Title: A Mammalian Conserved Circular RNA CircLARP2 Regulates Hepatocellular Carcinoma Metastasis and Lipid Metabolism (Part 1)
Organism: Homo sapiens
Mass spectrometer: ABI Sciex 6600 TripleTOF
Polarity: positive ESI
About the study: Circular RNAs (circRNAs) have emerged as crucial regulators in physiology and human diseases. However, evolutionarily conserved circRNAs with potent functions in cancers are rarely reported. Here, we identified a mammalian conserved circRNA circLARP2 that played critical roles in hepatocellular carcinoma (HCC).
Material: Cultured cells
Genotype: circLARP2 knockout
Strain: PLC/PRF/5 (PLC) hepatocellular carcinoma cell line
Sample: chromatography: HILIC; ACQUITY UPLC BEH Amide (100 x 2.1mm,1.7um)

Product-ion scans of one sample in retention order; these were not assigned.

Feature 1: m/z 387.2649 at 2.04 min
s (40-100%) at m/z 284.2590.
m (10-40%) at m/z 81.0722, 84.0470, 87.0309, 112.0398, 116.0555, 130.0558, 144.0088, 226.2462, 284.2804.

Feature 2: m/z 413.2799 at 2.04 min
s (40-100%) at m/z 310.2440, 310.2663.
m (10-40%) at m/z 67.0502, 84.0419, 109.1009, 252.2541, 252.2764, 310.2960.

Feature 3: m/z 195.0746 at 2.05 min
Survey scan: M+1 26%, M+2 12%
s (40-100%) at m/z 45.0333, 70.0635, 125.0663, 150.0507.
m (10-40%) at m/z 77.0394, 95.0442, 107.0834, 125.0742, 133.0310, 149.0180.

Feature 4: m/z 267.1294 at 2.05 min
s (40-100%) at m/z 122.0703, 123.0784, 124.0860.
m (10-40%) at m/z 81.0469, 145.0547, 151.0905.
w (0-10%) at m/z 107.0586, 149.0849, 209.1446, 238.0968.

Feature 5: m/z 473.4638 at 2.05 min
s (40-100%) at m/z 228.2270, 228.2419, 256.2607.

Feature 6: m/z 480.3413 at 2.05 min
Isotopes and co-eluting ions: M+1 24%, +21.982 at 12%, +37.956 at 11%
s (40-100%) at m/z 104.1088, 480.3383.
m (10-40%) at m/z 181.0197.

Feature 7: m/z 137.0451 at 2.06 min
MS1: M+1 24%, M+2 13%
s (40-100%) at m/z 94.0386, 119.0340, 122.0905.

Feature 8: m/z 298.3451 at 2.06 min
s (40-100%) at m/z 136.0627.
w (0-10%) at m/z 61.0080, 75.0250.

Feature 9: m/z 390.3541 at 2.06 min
s (40-100%) at m/z 312.1332, 312.1531, 390.3586.
m (10-40%) at m/z 188.0711, 292.3116, 298.3051, 312.1109.

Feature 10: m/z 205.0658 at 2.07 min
s (40-100%) at m/z 43.0203, 71.0585, 87.0453, 91.0524, 95.0839, 107.0469, 118.0623, 121.0245, 123.0565, 132.0764.

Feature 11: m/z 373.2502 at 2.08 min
s (40-100%) at m/z 85.0277, 113.0236, 160.1026, 270.2192, 270.2493.

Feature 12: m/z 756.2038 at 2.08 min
s (40-100%) at m/z 184.0687, 746.5618.
m (10-40%) at m/z 146.9869, 696.4768, 697.4117, 697.4413, 697.4636, 746.5771, 746.6041, 746.6271.

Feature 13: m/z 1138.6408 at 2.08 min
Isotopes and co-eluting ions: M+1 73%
s (40-100%) at m/z 756.5818, 1138.6313.
m (10-40%) at m/z 756.5316, 783.5537.

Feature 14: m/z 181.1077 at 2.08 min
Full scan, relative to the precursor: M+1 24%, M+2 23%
s (40-100%) at m/z 98.9774.
m (10-40%) at m/z 45.0304, 54.9830, 77.0430, 81.0431, 120.0479, 122.0795.

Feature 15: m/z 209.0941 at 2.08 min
s (40-100%) at m/z 57.0686, 81.0646, 84.0380, 92.0595, 100.0301, 123.0363, 125.0662, 138.0664, 150.0454, 181.0934.

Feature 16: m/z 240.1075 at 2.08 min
s (40-100%) at m/z 43.0166, 45.0351, 98.9774, 110.0275, 134.0719, 139.0854, 141.0629, 152.0540, 154.0637, 162.0626.

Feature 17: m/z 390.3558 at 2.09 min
s (40-100%) at m/z 312.1330, 390.3555.
m (10-40%) at m/z 226.2462, 257.0754, 292.2970, 292.3162, 298.3097.

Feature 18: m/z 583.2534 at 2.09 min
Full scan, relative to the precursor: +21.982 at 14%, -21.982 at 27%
s (40-100%) at m/z 566.2243, 566.2477.

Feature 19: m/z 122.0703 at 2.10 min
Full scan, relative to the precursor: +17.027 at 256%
s (40-100%) at m/z 56.0509, 68.0491, 77.0356, 77.0430, 95.0632, 107.0686.

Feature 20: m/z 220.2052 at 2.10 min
s (40-100%) at m/z 108.0801, 146.0716, 157.0799.
m (10-40%) at m/z 44.0131, 57.0728, 70.0587, 84.0766, 130.0621, 145.0781, 147.0566.

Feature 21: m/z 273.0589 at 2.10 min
s (40-100%) at m/z 71.0798.

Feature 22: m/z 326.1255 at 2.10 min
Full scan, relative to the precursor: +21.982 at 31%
s (40-100%) at m/z 69.0345, 85.0263, 97.0602, 104.0513, 147.0464, 230.0836.

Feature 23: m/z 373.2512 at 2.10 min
s (40-100%) at m/z 212.2365, 270.2259, 270.2467.
m (10-40%) at m/z 85.0276, 97.0962, 130.0429, 373.2473.

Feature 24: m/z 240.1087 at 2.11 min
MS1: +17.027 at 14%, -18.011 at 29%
s (40-100%) at m/z 44.0494, 45.0342, 57.0675, 86.0322, 98.9773, 124.0545, 139.0869, 141.0661, 152.0486, 178.0689.

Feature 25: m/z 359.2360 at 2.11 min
s (40-100%) at m/z 116.0463, 243.0767, 256.2062, 269.0906.

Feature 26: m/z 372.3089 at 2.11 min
s (40-100%) at m/z 60.0786, 85.0276.
m (10-40%) at m/z 67.0512, 83.0822, 111.1224, 267.9922, 269.2842, 283.2315, 313.2384.

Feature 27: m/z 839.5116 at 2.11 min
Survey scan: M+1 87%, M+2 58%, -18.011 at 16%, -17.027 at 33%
s (40-100%) at m/z 754.5339, 839.5122.
m (10-40%) at m/z 184.0762, 730.5069, 730.5259, 730.5677, 754.5918, 781.5638.

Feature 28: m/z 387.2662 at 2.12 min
s (40-100%) at m/z 284.2468, 284.2610.
m (10-40%) at m/z 69.0706, 87.0242, 95.0851, 112.0426, 130.0460, 226.2459, 226.2649, 267.2081.

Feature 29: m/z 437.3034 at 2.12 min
s (40-100%) at m/z 83.0835, 112.9951, 204.0142, 379.0630.

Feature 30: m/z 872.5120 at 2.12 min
s (40-100%) at m/z 770.5164.
m (10-40%) at m/z 711.4411, 770.5359, 770.5983, 770.6295, 855.5480.

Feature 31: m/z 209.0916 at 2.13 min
s (40-100%) at m/z 123.0423, 138.0728.
m (10-40%) at m/z 43.0157, 45.0313, 55.0517, 70.0587, 74.0579, 84.0456, 153.0917.

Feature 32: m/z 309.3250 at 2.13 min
s (40-100%) at m/z 309.3284.
w (0-10%) at m/z 59.0439, 91.0563, 128.0458, 148.1047.

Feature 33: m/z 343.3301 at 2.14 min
s (40-100%) at m/z 240.2259, 282.2791.
m (10-40%) at m/z 71.0821, 309.3358, 326.2916.

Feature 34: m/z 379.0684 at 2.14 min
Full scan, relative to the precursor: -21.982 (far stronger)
s (40-100%) at m/z 45.0322, 204.0062, 238.0247.
m (10-40%) at m/z 282.2720, 317.0700.

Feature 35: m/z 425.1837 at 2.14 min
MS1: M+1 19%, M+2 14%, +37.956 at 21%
s (40-100%) at m/z 59.0569, 160.0401.
m (10-40%) at m/z 234.0630, 335.1050, 367.1475.

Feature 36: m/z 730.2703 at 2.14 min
s (40-100%) at m/z 184.0703.
w (0-10%) at m/z 86.0973, 589.4794, 589.5101, 589.5408, 671.4534.

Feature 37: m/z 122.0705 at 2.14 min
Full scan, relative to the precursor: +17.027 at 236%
s (40-100%) at m/z 77.0380, 95.0591.
m (10-40%) at m/z 78.0428, 92.0527, 95.0646.

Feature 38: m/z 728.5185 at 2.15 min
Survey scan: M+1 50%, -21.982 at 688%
s (40-100%) at m/z 184.0742, 339.2855, 390.2746, 545.4489, 669.4198, 669.4598, 669.4853, 704.4983, 704.5244, 704.5393.

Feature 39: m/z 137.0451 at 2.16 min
s (40-100%) at m/z 41.0372, 42.0315, 67.0282, 82.0404, 94.0411, 110.0289, 119.0276, 120.0355, 122.0887, 137.0412.

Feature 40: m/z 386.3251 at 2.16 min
s (40-100%) at m/z 85.0237.

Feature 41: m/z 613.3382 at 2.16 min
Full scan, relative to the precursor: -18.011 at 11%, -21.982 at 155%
s (40-100%) at m/z 357.0510, 613.3290.
m (10-40%) at m/z 356.0533, 358.0660.

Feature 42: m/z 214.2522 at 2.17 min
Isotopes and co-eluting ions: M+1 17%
s (40-100%) at m/z 43.0535, 57.0675, 71.0869, 81.0759, 95.0796, 97.0311, 109.0596, 134.0522, 134.0668.

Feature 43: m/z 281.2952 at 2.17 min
s (40-100%) at m/z 281.2954.
w (0-10%) at m/z 57.0675, 59.9925, 72.0426, 88.0155, 97.0782, 111.0882, 116.0493, 136.0575, 148.0876.

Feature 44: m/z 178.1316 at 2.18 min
s (40-100%) at m/z 60.0448, 91.0469, 178.1308.
m (10-40%) at m/z 65.0345, 70.0646, 73.0252, 121.0862.

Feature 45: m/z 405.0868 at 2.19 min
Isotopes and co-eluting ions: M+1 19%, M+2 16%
s (40-100%) at m/z 327.1273.

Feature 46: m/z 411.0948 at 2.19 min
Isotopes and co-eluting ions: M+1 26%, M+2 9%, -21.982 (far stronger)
s (40-100%) at m/z 204.0062.
m (10-40%) at m/z 112.9981, 202.0140.
w (0-10%) at m/z 57.0643, 76.9948, 94.9878, 113.0056, 311.1328.

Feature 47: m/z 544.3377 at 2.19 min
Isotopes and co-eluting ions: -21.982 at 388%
s (40-100%) at m/z 184.0723, 485.2590, 544.3302.
m (10-40%) at m/z 146.9850, 339.2905.

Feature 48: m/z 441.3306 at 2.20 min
s (40-100%) at m/z 102.0853, 258.1531, 314.3335, 314.3509, 441.3351.

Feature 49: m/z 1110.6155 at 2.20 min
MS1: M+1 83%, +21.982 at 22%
s (40-100%) at m/z 1110.6284.
m (10-40%) at m/z 603.5195, 754.5758.

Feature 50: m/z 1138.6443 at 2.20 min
s (40-100%) at m/z 1138.6437.
w (0-10%) at m/z 772.5148.

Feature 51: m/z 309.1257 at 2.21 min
s (40-100%) at m/z 59.0580, 81.0404, 99.0528, 100.0454, 116.0356, 148.1013, 160.1130, 174.0563.

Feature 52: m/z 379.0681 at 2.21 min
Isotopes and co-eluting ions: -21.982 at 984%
s (40-100%) at m/z 204.0041, 238.0225, 238.0377.
m (10-40%) at m/z 45.0341, 62.9873, 89.0640, 144.0625, 211.0016, 238.0073.

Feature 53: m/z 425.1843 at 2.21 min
s (40-100%) at m/z 59.0590.
m (10-40%) at m/z 160.0454.
w (0-10%) at m/z 208.0928, 217.0682, 239.1403, 322.2807, 335.0844, 335.1153.

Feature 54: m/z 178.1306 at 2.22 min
s (40-100%) at m/z 60.0426, 74.0664, 91.0537, 121.0893, 136.1150, 178.1271.
m (10-40%) at m/z 41.0363, 58.0633, 70.0293, 76.0336.

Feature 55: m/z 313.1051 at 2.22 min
s (40-100%) at m/z 136.0543, 136.0641.
m (10-40%) at m/z 43.0544, 57.0654, 91.0550, 130.0653, 271.1784.

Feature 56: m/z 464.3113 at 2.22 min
s (40-100%) at m/z 44.0522, 111.1120, 203.9962, 243.2192, 283.1582, 292.2918, 310.3130, 343.0126, 379.0659, 464.3077.

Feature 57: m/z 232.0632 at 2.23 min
s (40-100%) at m/z 161.0836.
m (10-40%) at m/z 133.0875, 160.0704.
w (0-10%) at m/z 56.0498, 69.0683, 118.0607, 126.0912, 132.0779, 146.0580.

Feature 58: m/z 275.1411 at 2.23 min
s (40-100%) at m/z 87.0243, 100.0511, 106.0851, 114.1197, 114.1302, 121.1001, 161.0729, 172.1097, 213.2387, 232.1751.

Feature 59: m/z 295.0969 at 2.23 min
s (40-100%) at m/z 136.0510, 136.0641.
m (10-40%) at m/z 186.0739, 249.1013.

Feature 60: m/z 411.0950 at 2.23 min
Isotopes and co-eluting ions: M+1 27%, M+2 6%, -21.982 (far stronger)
s (40-100%) at m/z 204.0043.
m (10-40%) at m/z 112.9966, 202.0081.
w (0-10%) at m/z 57.0707, 71.0810, 75.0395, 220.0432.

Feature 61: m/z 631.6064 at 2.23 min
s (40-100%) at m/z 133.0892.

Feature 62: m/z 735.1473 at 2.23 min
s (40-100%) at m/z 184.0742.
m (10-40%) at m/z 86.0986, 185.0842, 186.0700, 286.3071, 379.0495, 560.0413, 560.0978, 560.1078.

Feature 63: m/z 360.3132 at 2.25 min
s (40-100%) at m/z 142.1563, 183.0233, 199.0531, 202.1759.

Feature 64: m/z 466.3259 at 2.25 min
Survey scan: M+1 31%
s (40-100%) at m/z 104.1114, 160.0348, 240.0975, 294.3061, 312.3163.

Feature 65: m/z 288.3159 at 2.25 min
s (40-100%) at m/z 56.0488, 62.0584, 70.0657, 168.9827.

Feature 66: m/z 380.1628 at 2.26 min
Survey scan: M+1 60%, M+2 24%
s (40-100%) at m/z 46.0622, 89.0574, 133.0826, 160.0401, 176.0681, 195.1312, 203.9942, 204.0143, 238.0074, 261.1012.

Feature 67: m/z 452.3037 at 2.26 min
s (40-100%) at m/z 89.0574, 133.0826, 239.1382, 311.1403.

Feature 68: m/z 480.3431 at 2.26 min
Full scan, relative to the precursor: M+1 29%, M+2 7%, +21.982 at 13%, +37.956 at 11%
s (40-100%) at m/z 86.0999, 104.1086, 184.0723.
m (10-40%) at m/z 86.0947, 166.0581, 166.0726, 219.9807, 240.1084, 339.2957.

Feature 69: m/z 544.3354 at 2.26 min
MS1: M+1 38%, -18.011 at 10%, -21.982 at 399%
s (40-100%) at m/z 104.1057, 146.9782, 184.0742, 339.2906, 485.2343, 485.2559.
m (10-40%) at m/z 146.9850, 177.1101, 339.2673, 361.2532.

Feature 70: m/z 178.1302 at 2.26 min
s (40-100%) at m/z 55.0152, 84.0482, 91.0604, 106.0648, 121.0955, 136.1199, 148.1202.
m (10-40%) at m/z 69.0333, 82.0264, 119.0476.

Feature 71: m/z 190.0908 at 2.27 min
s (40-100%) at m/z 74.0035, 118.0607.

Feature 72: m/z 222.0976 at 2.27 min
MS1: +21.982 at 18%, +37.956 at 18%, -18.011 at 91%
s (40-100%) at m/z 165.0709.
m (10-40%) at m/z 54.9819, 58.0612, 87.0492, 98.9731, 101.0615, 103.0917, 159.0604, 159.0675, 164.0416.

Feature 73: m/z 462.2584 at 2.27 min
s (40-100%) at m/z 87.0413, 177.1064, 340.9959, 341.0193, 341.0453, 429.0848.

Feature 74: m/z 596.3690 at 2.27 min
s (40-100%) at m/z 184.0704.
m (10-40%) at m/z 160.0402, 184.0838, 230.2350, 230.2414, 335.1001, 367.1127.

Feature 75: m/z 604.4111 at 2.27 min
s (40-100%) at m/z 265.2456, 270.3067.

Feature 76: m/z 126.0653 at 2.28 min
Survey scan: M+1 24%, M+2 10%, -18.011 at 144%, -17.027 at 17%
s (40-100%) at m/z 42.0343, 54.0316, 81.0442, 82.0531.

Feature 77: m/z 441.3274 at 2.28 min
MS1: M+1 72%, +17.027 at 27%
s (40-100%) at m/z 102.0911, 441.3265.
m (10-40%) at m/z 133.0810.

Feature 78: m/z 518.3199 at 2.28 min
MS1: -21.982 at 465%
s (40-100%) at m/z 146.9731, 518.3159.

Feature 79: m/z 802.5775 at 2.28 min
s (40-100%) at m/z 184.0704, 802.5873.
m (10-40%) at m/z 385.2523, 619.4973, 743.4160, 743.4389, 743.4581, 744.5658, 776.5982.

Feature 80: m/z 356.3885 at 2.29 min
s (40-100%) at m/z 69.0695, 83.0848, 262.0261, 334.2978, 338.3929.

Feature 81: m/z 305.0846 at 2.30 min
s (40-100%) at m/z 258.2638, 258.2841.
m (10-40%) at m/z 111.1149, 116.0507, 159.0284.

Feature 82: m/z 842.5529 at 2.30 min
s (40-100%) at m/z 782.5772, 783.4816, 783.5013, 783.5524, 784.5834.
m (10-40%) at m/z 184.0703, 659.4873, 659.5054, 783.4423, 783.5957.

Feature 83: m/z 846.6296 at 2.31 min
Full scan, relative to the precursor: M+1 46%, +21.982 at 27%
s (40-100%) at m/z 184.0703, 184.0818.
m (10-40%) at m/z 198.0847, 786.5487, 787.4278, 787.4633, 787.4948, 842.6007.

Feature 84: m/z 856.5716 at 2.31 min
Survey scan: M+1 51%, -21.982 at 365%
s (40-100%) at m/z 856.5717.
m (10-40%) at m/z 797.4754.
w (0-10%) at m/z 86.0960, 184.0627, 184.0818, 673.5049, 755.5721, 797.4556, 846.4926, 846.6315.

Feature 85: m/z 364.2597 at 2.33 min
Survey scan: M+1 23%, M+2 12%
s (40-100%) at m/z 266.2880.
m (10-40%) at m/z 84.0804, 97.1004.

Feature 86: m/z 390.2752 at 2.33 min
s (40-100%) at m/z 109.1037, 292.2870, 292.3159, 312.1302.
m (10-40%) at m/z 84.0792, 266.2811, 311.1379, 312.1476.

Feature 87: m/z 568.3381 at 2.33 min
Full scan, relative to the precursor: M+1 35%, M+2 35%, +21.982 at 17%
s (40-100%) at m/z 104.1029, 184.0704.
m (10-40%) at m/z 86.0999, 550.3103, 550.3367.

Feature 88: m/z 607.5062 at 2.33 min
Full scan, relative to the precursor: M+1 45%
s (40-100%) at m/z 67.0558, 71.0786, 79.0503, 93.0680, 95.0879, 109.0949, 121.0970, 121.1032, 279.2559, 607.5068.

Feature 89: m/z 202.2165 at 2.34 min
s (40-100%) at m/z 44.0504, 62.0640, 102.0967, 202.2199.
m (10-40%) at m/z 43.0544, 57.0665, 71.0881, 84.0817, 85.0626.

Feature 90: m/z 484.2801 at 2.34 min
s (40-100%) at m/z 44.0476.

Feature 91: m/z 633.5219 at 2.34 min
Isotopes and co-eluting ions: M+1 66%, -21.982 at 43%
s (40-100%) at m/z 95.0797, 133.0989, 149.1275, 169.0960, 305.2764.

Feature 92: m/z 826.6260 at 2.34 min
s (40-100%) at m/z 184.0628, 767.4734, 767.5201, 820.5895, 820.6057, 820.6419, 820.6661.
m (10-40%) at m/z 643.4305, 767.4462, 767.4851.

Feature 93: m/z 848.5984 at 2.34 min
s (40-100%) at m/z 184.0761, 790.6334, 830.5219, 830.5543, 830.6110.
m (10-40%) at m/z 707.5787, 789.4326, 789.4681, 789.4958, 790.5820.

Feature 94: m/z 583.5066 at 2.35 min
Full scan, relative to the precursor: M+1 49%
s (40-100%) at m/z 279.2606, 583.5140.
m (10-40%) at m/z 81.0645, 89.0601, 95.0797, 97.0616, 109.0993, 184.0742, 565.4816.

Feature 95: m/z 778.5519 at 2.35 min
s (40-100%) at m/z 184.0742, 778.5496.
m (10-40%) at m/z 386.2734, 387.2711, 389.3146.
w (0-10%) at m/z 361.2853, 392.2731, 637.5413, 719.4399, 719.4775.

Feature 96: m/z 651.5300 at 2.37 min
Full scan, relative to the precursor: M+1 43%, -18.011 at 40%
s (40-100%) at m/z 651.5218.
m (10-40%) at m/z 184.0703.
w (0-10%) at m/z 57.0717, 81.0695, 97.0989, 117.0657, 131.0800, 145.0898, 161.0889, 185.0668.

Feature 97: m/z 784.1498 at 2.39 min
s (40-100%) at m/z 184.0741.
w (0-10%) at m/z 86.0973, 185.0745, 600.5165, 724.4725, 724.5141, 725.4752, 774.5667, 774.6058, 782.1448.

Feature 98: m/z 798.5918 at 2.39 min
s (40-100%) at m/z 184.0703, 739.4590.
m (10-40%) at m/z 162.9562, 784.5676, 784.5912.
w (0-10%) at m/z 86.0960, 615.4360, 657.5941, 796.0395, 796.0633.

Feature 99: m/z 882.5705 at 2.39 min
s (40-100%) at m/z 184.0798, 184.0875, 466.2170, 536.3273, 824.5589, 882.5691.
m (10-40%) at m/z 184.0570, 352.1897, 394.2319, 536.2883.

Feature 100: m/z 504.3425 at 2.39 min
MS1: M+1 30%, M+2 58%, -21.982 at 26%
s (40-100%) at m/z 86.0947.

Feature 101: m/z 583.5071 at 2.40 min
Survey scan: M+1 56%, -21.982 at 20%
s (40-100%) at m/z 95.0810, 279.2604, 279.2722.
m (10-40%) at m/z 69.0298, 97.0574, 285.2023, 509.4757.

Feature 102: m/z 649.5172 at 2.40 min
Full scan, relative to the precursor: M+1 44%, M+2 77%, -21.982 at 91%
s (40-100%) at m/z 184.0703, 184.0856.
m (10-40%) at m/z 143.0792, 145.0966, 149.1308, 265.2477, 265.2615, 647.4929, 647.5215.

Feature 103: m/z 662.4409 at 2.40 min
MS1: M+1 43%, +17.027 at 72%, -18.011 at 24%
s (40-100%) at m/z 184.0722.
m (10-40%) at m/z 521.3752, 521.4491, 649.4897, 662.4461.

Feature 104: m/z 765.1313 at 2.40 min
s (40-100%) at m/z 184.0646, 623.4905, 624.5226, 754.5720.
m (10-40%) at m/z 184.0703, 185.0802, 186.0833, 705.4717, 754.5219.
w (0-10%) at m/z 125.0047.

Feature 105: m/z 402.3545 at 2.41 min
s (40-100%) at m/z 283.2641.
m (10-40%) at m/z 283.2499.

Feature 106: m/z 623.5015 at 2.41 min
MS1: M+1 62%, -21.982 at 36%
s (40-100%) at m/z 184.0720, 184.0777.
m (10-40%) at m/z 67.0592, 81.0643, 83.0795, 91.0522, 93.0692, 97.1030, 109.1006, 117.0655.

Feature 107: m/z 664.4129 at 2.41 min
s (40-100%) at m/z 184.0758.
m (10-40%) at m/z 184.0625, 623.4793, 623.4969.
w (0-10%) at m/z 608.4135.

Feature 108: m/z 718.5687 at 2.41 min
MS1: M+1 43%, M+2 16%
s (40-100%) at m/z 184.0739, 718.5607.
w (0-10%) at m/z 577.5338.

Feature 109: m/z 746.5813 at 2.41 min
s (40-100%) at m/z 184.0739, 746.5789.
w (0-10%) at m/z 732.5618.

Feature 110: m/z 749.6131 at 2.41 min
s (40-100%) at m/z 184.0701, 364.2797, 386.2672, 746.5828, 749.6114.
m (10-40%) at m/z 185.0800, 186.0755, 365.2647, 365.2889, 385.2681.

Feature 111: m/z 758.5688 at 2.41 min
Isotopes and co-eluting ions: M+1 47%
s (40-100%) at m/z 184.0739, 758.5677.

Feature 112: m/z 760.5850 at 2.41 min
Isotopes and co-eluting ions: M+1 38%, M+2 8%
s (40-100%) at m/z 184.0720, 760.5816.

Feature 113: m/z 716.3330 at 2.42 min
s (40-100%) at m/z 184.0739.
w (0-10%) at m/z 575.4858.

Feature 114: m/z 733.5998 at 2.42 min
s (40-100%) at m/z 184.0720.
m (10-40%) at m/z 185.0762.

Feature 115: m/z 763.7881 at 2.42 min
s (40-100%) at m/z 184.0720, 185.0762.
m (10-40%) at m/z 186.0774.
w (0-10%) at m/z 86.0946, 125.0014, 187.0812, 622.4973, 740.5477.

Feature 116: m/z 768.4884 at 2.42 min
s (40-100%) at m/z 627.5280.
m (10-40%) at m/z 184.0701, 709.4514, 709.4888.
w (0-10%) at m/z 341.2964, 585.4835, 625.5231, 709.4140, 754.5364, 763.6113.

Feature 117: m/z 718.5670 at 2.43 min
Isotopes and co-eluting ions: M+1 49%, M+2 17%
s (40-100%) at m/z 184.0742, 718.5618.
w (0-10%) at m/z 577.5179.

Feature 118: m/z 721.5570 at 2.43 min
s (40-100%) at m/z 184.0704, 721.5483.
m (10-40%) at m/z 185.0784, 718.5167, 718.5543, 718.5807, 718.6071.
w (0-10%) at m/z 125.0001, 186.0719, 718.6334.
